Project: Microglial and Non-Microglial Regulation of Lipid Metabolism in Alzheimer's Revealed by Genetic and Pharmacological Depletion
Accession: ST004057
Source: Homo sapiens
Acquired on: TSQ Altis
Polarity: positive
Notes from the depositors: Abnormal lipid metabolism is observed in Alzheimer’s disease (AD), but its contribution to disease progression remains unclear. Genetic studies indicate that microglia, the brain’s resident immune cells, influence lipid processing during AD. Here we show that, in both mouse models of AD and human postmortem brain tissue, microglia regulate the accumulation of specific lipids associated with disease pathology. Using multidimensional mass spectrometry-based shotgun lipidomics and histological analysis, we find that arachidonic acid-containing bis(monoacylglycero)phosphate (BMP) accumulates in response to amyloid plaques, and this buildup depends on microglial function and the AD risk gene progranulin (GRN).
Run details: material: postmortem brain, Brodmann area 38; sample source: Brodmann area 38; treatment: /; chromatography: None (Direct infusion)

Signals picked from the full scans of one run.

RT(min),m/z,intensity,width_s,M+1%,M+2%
0.06,662.9,1.4e5,6,-,-
0.07,583.6,4.5e5,6,-,-
0.09,571.8,2.0e5,11,-,-
0.09,772.9,4.4e4,4,-,-
0.09,842.8,3.2e4,7,-,-
0.11,577.5,5.2e5,7,-,-
0.11,767.8,3.4e4,6,-,-
0.12,519.7,1.3e5,4,-,-
0.12,532.0,8.6e4,9,-,-
0.14,576.6,5.2e5,8,-,-
0.14,536.5,8.4e4,5,-,-
0.14,770.7,6.3e4,5,-,-
0.15,666.7,1.1e5,7,-,-
0.15,702.1,7.9e4,4,-,-
0.15,511.6,7.2e4,5,-,-
0.16,582.9,3.7e5,8,-,-
0.16,744.1,7.1e4,5,-,-
0.19,600.9,6.8e4,7,-,-
0.19,824.0,5.7e4,4,-,-
0.20,540.7,1.3e5,6,-,-
0.20,528.5,1.0e5,6,-,-
0.20,707.8,9.8e4,3,-,-
0.20,771.5,7.9e4,10,-,-
0.21,574.5,1.7e5,8,-,-
0.21,592.8,1.4e5,6,53,-
0.21,638.8,1.2e5,6,-,-
0.21,725.7,6.4e4,7,-,-
0.22,699.0,7.5e4,4,-,-
0.22,720.6,5.6e4,4,-,-
0.23,778.9,8.2e4,5,-,-
0.25,504.0,6.4e4,8,-,-
0.26,842.2,7.3e4,3,-,-
